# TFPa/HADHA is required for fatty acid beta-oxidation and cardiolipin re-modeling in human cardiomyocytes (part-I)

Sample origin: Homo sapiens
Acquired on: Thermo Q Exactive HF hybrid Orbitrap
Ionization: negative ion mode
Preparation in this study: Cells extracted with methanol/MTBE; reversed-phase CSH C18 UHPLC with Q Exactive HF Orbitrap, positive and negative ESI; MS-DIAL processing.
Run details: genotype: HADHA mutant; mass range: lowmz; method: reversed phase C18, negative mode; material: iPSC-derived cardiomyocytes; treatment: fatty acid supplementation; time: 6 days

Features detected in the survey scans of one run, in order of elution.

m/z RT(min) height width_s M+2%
116.9273 3.89 6.7e5 4 -
509.3846 3.89 2.1e5 3 -
769.5035 3.90 4.4e5 4 -
523.4007 3.90 2.5e5 3 -
903.5375 3.90 1.5e5 1 -
445.3538 3.90 1.3e5 9 -
131.0351 3.90 1.1e5 4 -
115.9194 3.91 6.4e5 3 -
461.3636 3.91 1.6e5 4 -
871.4447 3.91 1.5e5 2 -
853.5221 3.92 7.3e5 3 17
134.8935 3.92 7.0e5 2 -
839.5066 3.92 2.6e5 3 -
192.8796 3.92 2.3e5 3 -
136.8905 3.92 2.2e5 2 -
856.4956 3.92 2.1e5 3 -
192.8852 3.92 1.4e5 3 -
420.3229 3.92 1.4e5 2 -
921.5097 3.92 1.3e5 2 -
793.5009 3.92 1.2e5 2 -
213.0896 3.92 1.1e5 12 -
442.3980 3.93 3.6e5 3 -
437.4000 3.93 3.6e5 4 -
694.5042 3.93 3.0e5 3 -
829.4788 3.93 2.8e5 4 48
935.5258 3.93 2.2e5 3 -
648.3715 3.93 1.3e5 2 -
108.0191 3.93 1.1e5 4 -
106.0398 3.93 5.6e5 55 -
135.0348 3.93 1.8e5 64 -
212.9272 3.93 1.6e5 5 -
298.1298 3.93 1.4e5 6 -
907.5356 3.94 3.7e5 3 14
119.9458 3.94 1.4e5 2 -
537.3801 3.95 8.7e5 3 -
116.9273 3.95 6.1e5 5 -
523.3642 3.95 5.0e5 3 -
808.5077 3.95 2.4e5 6 -
102.9307 3.95 1.2e5 10 -
212.1345 3.96 4.0e5 4 -
137.0345 3.96 1.1e5 4 -
1021.5253 3.97 1.1e5 3 -
925.5079 3.97 2.3e5 3 -
212.1316 3.98 8.1e5 14 -
807.5042 3.98 4.7e5 6 -
214.3799 3.98 1.7e5 3 -
939.5233 3.99 6.8e5 4 21
590.4198 3.99 3.4e5 3 -
459.3270 3.99 2.9e5 3 -
915.4782 3.99 1.9e5 3 -
847.5503 3.99 1.5e5 4 -
465.3254 3.99 1.5e5 7 -
212.0590 4.00 4.2e5 50 -
675.3898 4.00 1.4e5 3 -
672.4175 4.00 1.4e5 2 -
693.4717 4.00 1.2e5 2 -
134.8935 4.00 9.0e5 4 -
212.0210 4.00 5.5e5 2 -
136.8905 4.00 2.5e5 5 -
135.8937 4.00 1.4e5 3 -
942.4968 4.00 1.3e5 7 -
212.0523 4.01 1.5e5 4 -
523.4009 4.02 1.7e5 3 -
509.3849 4.02 1.2e5 2 -
288.0307 4.02 1.2e5 6 -
966.5417 4.03 3.8e5 5 -
782.4994 4.03 1.5e5 5 -
214.0800 4.03 6.2e5 9 -
220.8837 4.03 2.3e5 4 -
451.3107 4.03 1.4e5 4 -
220.8905 4.03 1.3e5 3 -
983.4612 4.04 2.6e5 3 -
221.1347 4.04 1.2e5 3 -
339.1998 4.04 1.1e5 2 -
212.0165 4.05 8.1e5 4 -
965.5382 4.05 7.0e5 5 -
592.4355 4.05 2.5e5 3 -
951.5226 4.05 2.4e5 4 -
897.4602 4.05 1.6e5 2 -
967.5446 4.05 1.5e5 3 -
459.3270 4.05 1.2e5 3 -
733.5512 4.06 4.3e5 3 -
136.8905 4.06 2.0e5 2 -
211.2272 4.06 1.8e5 4 -
941.4936 4.06 1.5e5 4 -
719.5357 4.06 1.3e5 2 -
1047.5406 4.06 1.1e5 3 -
909.5510 4.07 8.2e5 4 21
146.9649 4.07 4.0e5 2 -
803.1976 4.07 3.7e5 3 62
241.0562 4.07 2.2e5 3 -
445.3692 4.07 1.6e5 3 -
166.0396 4.07 1.6e5 4 -
149.0085 4.07 1.5e5 3 -
445.3536 4.07 1.3e5 12 -
313.0784 4.07 5.1e5 3 8
223.0278 4.08 7.3e5 3 -
115.9194 4.08 5.3e5 3 -
240.0588 4.08 2.6e5 4 -
808.5144 4.09 3.8e5 6 20
758.4988 4.09 3.4e5 4 13
215.8959 4.09 1.4e5 6 -
116.9273 4.09 6.3e5 7 -
941.5389 4.09 2.0e5 4 -
208.3534 4.09 1.5e5 16 -
127.0001 4.10 8.5e5 3 -
769.5037 4.10 3.6e5 3 -
721.5039 4.10 2.4e5 3 -
847.5501 4.10 1.6e5 7 -
119.9458 4.11 1.8e5 8 -
220.0197 4.11 1.5e5 3 -
144.0556 4.12 3.2e5 44 -
119.0238 4.12 2.6e5 62 -
719.4877 4.12 2.1e5 6 -
122.0347 4.13 2.5e5 15 -
795.5187 4.13 2.1e5 3 -
481.3308 4.13 2.0e5 7 -
212.1341 4.13 6.2e5 7 -
836.5338 4.13 1.4e5 3 -
211.2259 4.13 1.4e5 2 -
784.5149 4.15 3.5e5 3 -
745.5507 4.15 2.9e5 3 -
879.5369 4.15 1.5e5 2 -
736.5155 4.16 3.0e5 3 -
829.5223 4.16 2.3e5 3 -
465.3262 4.16 2.0e5 5 -
461.3640 4.16 1.9e5 4 -
311.2955 4.16 1.4e5 4 -
136.8905 4.16 1.4e5 2 -
675.3909 4.16 1.3e5 5 -
521.3854 4.16 1.3e5 4 -
672.4165 4.17 1.5e5 3 -
420.3230 4.17 1.4e5 3 -
146.0349 4.17 1.3e5 9 -
288.0307 4.17 1.2e5 4 -
451.3102 4.17 1.2e5 2 -
501.3799 4.17 5.9e5 3 -
142.0192 4.17 2.8e5 96 -
657.2029 4.17 2.1e5 4 -
304.2459 4.17 1.7e5 4 -
433.3355 4.18 5.9e5 6 -
930.3533 4.18 5.7e5 4 -
331.2674 4.18 4.5e5 4 -
393.2952 4.18 2.5e5 8 -
188.9709 4.18 1.8e5 4 -
414.1690 4.18 1.7e5 2 -
103.0430 4.18 1.7e5 3 -
141.0522 4.18 1.6e5 2 -
379.2691 4.18 1.4e5 4 -
157.9697 4.18 1.1e5 2 -
286.1115 4.19 1.8e5 5 -
297.2436 4.19 1.3e5 5 -
451.4158 4.19 1.3e5 3 -
202.9868 4.19 3.3e5 10 -
199.1699 4.19 1.9e5 5 -
253.2171 4.19 1.3e5 6 -
871.5346 4.20 4.0e5 3 -
843.5406 4.20 3.9e5 3 -
393.2845 4.20 2.2e5 9 -
766.5042 4.20 1.8e5 5 -
267.2330 4.20 1.2e5 4 -
389.2909 4.20 1.1e5 10 -
1179.7380 4.21 6.0e5 3 31
887.5576 4.21 4.3e5 4 -
771.5193 4.21 3.6e5 4 -
136.8905 4.21 3.3e5 2 -
121.0283 4.21 1.3e5 3 -
967.5545 4.21 1.3e5 2 -
785.5197 4.21 1.2e5 2 -
508.3762 4.21 1.1e5 4 -
115.0752 4.22 1.5e5 8 -
873.4604 4.23 9.2e5 3 20
211.2272 4.23 2.0e5 3 -
212.9270 4.23 2.0e5 5 -
792.5197 4.23 1.8e5 5 -
855.5378 4.23 8.7e5 4 12
193.3836 4.23 3.9e5 4 -
841.5219 4.23 2.9e5 4 -
193.3892 4.23 2.0e5 3 -
212.1275 4.24 4.8e5 7 -
114.9350 4.24 2.3e5 12 -
193.6346 4.24 1.5e5 4 -
869.5563 4.25 9.2e5 4 -
212.1340 4.25 5.0e5 2 -
831.4939 4.25 2.0e5 4 -
937.5417 4.25 1.5e5 4 -
115.9194 4.26 5.7e5 3 -
833.5210 4.26 1.2e5 3 -
212.0149 4.27 5.2e5 4 -
212.0590 4.27 4.0e5 28 -
811.5512 4.27 2.9e5 2 -
212.0517 4.27 1.5e5 10 -
114.9350 4.28 1.9e5 3 -
675.3907 4.28 1.3e5 5 -
111.0188 4.28 1.2e5 6 -
812.5469 4.29 8.3e5 4 16
417.3376 4.30 2.2e5 3 -
762.5304 4.30 3.5e5 7 -
481.3309 4.30 1.6e5 6 -
119.9458 4.30 1.1e5 3 -
115.9195 4.31 6.2e5 10 -
146.9649 4.31 5.8e5 6 -
941.5388 4.31 4.6e5 3 -
909.5514 4.32 4.9e5 3 -
508.3497 4.32 2.0e5 9 -
114.9350 4.32 1.9e5 6 -
368.2469 4.32 1.6e5 6 -
891.5237 4.32 1.4e5 2 -
212.0524 4.32 1.3e5 4 -
212.1000 4.32 1.3e5 6 -
130.0399 4.33 4.0e5 35 -
144.0556 4.33 2.9e5 29 -
747.5670 4.33 3.3e5 3 -
823.5513 4.34 3.1e5 4 -
211.2259 4.34 1.7e5 4 -
211.2292 4.35 1.4e5 6 -
208.3506 4.36 1.5e5 9 -
911.5667 4.36 8.3e5 4 18
304.2471 4.36 1.4e5 7 -
521.3849 4.37 3.2e5 3 -
856.5114 4.37 2.6e5 3 -
156.0557 4.37 1.8e5 10 -
443.3526 4.37 1.3e5 2 -
212.0966 4.37 1.2e5 7 -
208.8839 4.37 1.2e5 4 -
734.4989 4.38 1.5e5 3 -
461.3642 4.38 1.1e5 3 -
917.5385 4.39 3.4e5 3 -
136.8905 4.39 2.6e5 5 -
508.3746 4.39 2.0e5 5 -
122.0347 4.39 1.9e5 5 -
658.4003 4.39 1.2e5 5 -
139.0059 4.39 4.1e5 39 -
171.0665 4.39 1.3e5 15 -
451.3097 4.39 1.1e5 5 -
294.1794 4.40 1.2e5 6 -
967.5542 4.41 6.3e5 6 -
953.5382 4.41 1.9e5 9 -
255.0725 4.41 1.5e5 3 -
420.3229 4.41 1.2e5 6 -
212.0154 4.42 6.3e5 5 -
525.4637 4.42 4.8e5 4 -
325.1842 4.42 3.5e5 7 -
118.0034 4.42 2.0e5 12 -
359.1536 4.42 1.8e5 9 -
542.4538 4.42 1.4e5 3 -
985.4763 4.43 8.4e5 4 26
539.4796 4.43 8.2e5 3 -
221.3876 4.43 7.1e5 4 -
221.3946 4.43 3.7e5 4 -
221.6385 4.43 3.4e5 4 -
221.6454 4.43 1.9e5 4 -
339.1998 4.44 1.5e5 4 -
215.8958 4.44 1.5e5 6 -
777.5775 4.45 3.9e5 3 -
383.1747 4.45 1.6e5 6 -
672.4162 4.45 1.4e5 6 -
311.1689 4.45 2.1e5 6 -
736.4935 4.45 1.8e5 3 -
114.9350 4.46 2.2e5 10 -
465.4313 4.46 2.0e5 7 -
212.0187 4.47 8.4e5 15 -
824.5463 4.48 5.3e5 4 -
199.1699 4.48 1.1e5 3 -
212.0557 4.49 2.7e5 15 -
813.5400 4.49 1.5e5 3 -
208.3534 4.49 1.3e5 7 -
847.4443 4.50 8.5e5 3 20
272.0961 4.50 1.2e5 4 -
302.0885 4.51 2.7e5 16 -
829.5225 4.51 2.7e5 4 -
465.3261 4.51 1.5e5 7 -
212.0969 4.51 1.5e5 7 -
434.3385 4.51 1.3e5 7 -
369.1590 4.51 1.1e5 6 -
344.1354 4.52 8.3e5 17 -
858.5278 4.52 6.2e5 4 9
832.5132 4.52 3.1e5 4 -
445.3689 4.52 2.8e5 2 -
186.8797 4.52 2.2e5 3 -
866.5832 4.52 2.2e5 4 -
801.5497 4.52 1.9e5 2 -
671.4667 4.52 1.8e5 3 -
782.4967 4.52 1.7e5 3 -
353.3425 4.52 1.5e5 5 -
577.4153 4.52 1.4e5 3 -
1082.6854 4.52 1.3e5 2 -
186.8849 4.52 1.3e5 3 -
815.5071 4.52 1.3e5 3 -
664.4203 4.52 1.2e5 2 -
877.2167 4.53 5.4e5 3 -
139.0059 4.53 3.4e5 6 -
224.0275 4.53 1.4e5 2 -
134.8935 4.53 7.4e5 5 -
240.0586 4.53 5.4e5 3 -
878.2174 4.53 5.3e5 3 -
120.0555 4.53 5.0e5 77 -
136.8905 4.53 2.2e5 5 -
297.0469 4.53 1.9e5 2 -
303.2330 4.53 1.6e5 4 -
225.0250 4.53 1.2e5 2 -
212.0206 4.54 6.3e5 8 -
241.0563 4.54 4.5e5 3 -
850.5615 4.54 3.4e5 4 -
116.9273 4.54 3.2e5 7 -
845.5562 4.54 2.7e5 3 -
394.2630 4.54 2.5e5 7 -
451.3105 4.54 1.3e5 5 -
799.5502 4.54 1.3e5 3 -
121.0283 4.54 1.2e5 3 -
712.4935 4.54 1.2e5 4 -
212.0848 4.55 8.6e5 137 -
873.5492 4.55 5.3e5 4 -
211.2271 4.55 2.5e5 3 -
156.0557 4.55 1.6e5 9 -
212.1323 4.56 8.3e5 8 -
148.0505 4.56 1.6e5 17 -
212.9282 4.56 1.2e5 10 -
128.0341 4.56 1.2e5 3 -
214.0796 4.56 6.1e5 79 -
794.5348 4.56 1.2e5 6 -
736.4936 4.57 6.9e5 4 -
367.2440 4.57 4.2e5 6 38
808.5129 4.57 3.3e5 4 -
827.5681 4.57 2.7e5 6 -
481.3309 4.57 1.1e5 2 -
146.9648 4.58 1.9e5 2 -
215.8986 4.58 1.6e5 14 -
212.0153 4.59 5.8e5 4 -
134.0348 4.59 2.1e5 17 -
871.5721 4.59 5.3e5 6 -
797.5353 4.59 4.2e5 3 -
829.5704 4.59 4.1e5 6 -
737.5380 4.60 4.8e5 6 37
897.5891 4.60 2.4e5 3 -
844.5893 4.60 1.4e5 6 -
851.5817 4.60 1.4e5 4 -
212.0179 4.61 8.2e5 9 -
212.0933 4.62 2.4e5 7 -
821.5564 4.62 2.0e5 5 -
616.4718 4.62 1.3e5 4 -
788.5436 4.63 8.9e5 8 -
190.3954 4.63 3.5e5 4 -
843.5859 4.63 3.4e5 6 -
816.5661 4.63 2.6e5 9 -
190.4010 4.63 1.9e5 4 -
190.6465 4.63 1.6e5 4 -
288.0307 4.63 1.6e5 12 -
765.5608 4.64 1.4e5 5 -
212.9241 4.64 1.2e5 5 -
211.2300 4.64 1.2e5 5 -
911.5677 4.65 3.1e5 3 -
764.5143 4.65 2.3e5 3 -
593.1228 4.65 1.5e5 3 -
746.5256 4.65 1.5e5 2 -
193.8877 4.65 1.2e5 2 -
136.0504 4.65 1.2e5 4 -
830.5735 4.66 1.5e5 6 -
133.0396 4.66 1.2e5 3 -
213.1364 4.66 1.2e5 6 -
198.0587 4.67 1.8e5 8 -
212.0989 4.67 1.5e5 3 -
969.5700 4.68 1.7e5 2 -
864.5767 4.69 7.2e5 3 -
822.5659 4.69 2.7e5 5 -
345.1377 4.69 1.6e5 4 -
155.0703 4.69 1.4e5 3 -
658.4001 4.69 1.2e5 2 -
255.0724 4.69 1.2e5 3 -
533.4067 4.69 1.1e5 4 -
136.8905 4.69 5.8e5 2 -
298.1299 4.69 3.7e5 15 -
841.5809 4.69 3.1e5 6 -
164.0456 4.69 2.6e5 5 -
135.8936 4.69 2.3e5 1 -
672.4159 4.69 2.2e5 8 -
122.9683 4.69 1.8e5 2 -
420.3230 4.69 1.4e5 3 -
619.4622 4.69 1.4e5 7 -
258.2518 4.69 1.2e5 2 -
851.5741 4.70 1.9e5 4 -
485.2733 4.71 4.4e5 2 -
220.0197 4.71 3.6e5 2 -
481.3309 4.71 1.7e5 7 -
208.3519 4.71 1.6e5 10 -
869.5560 4.71 1.5e5 2 -
102.9307 4.71 1.4e5 5 -
788.6009 4.72 7.5e5 3 -
847.5719 4.72 6.6e5 4 13
159.9746 4.72 5.8e5 6 -
203.1364 4.72 5.7e5 3 -
800.5476 4.72 5.5e5 11 -
820.5493 4.72 5.4e5 2 -
735.5198 4.72 4.3e5 3 -
221.8916 4.72 3.5e5 3 -
203.1423 4.72 3.3e5 3 -
203.3872 4.72 3.0e5 3 -
156.9800 4.72 2.9e5 6 -
265.1479 4.72 2.7e5 4 -
891.5791 4.72 2.6e5 2 -
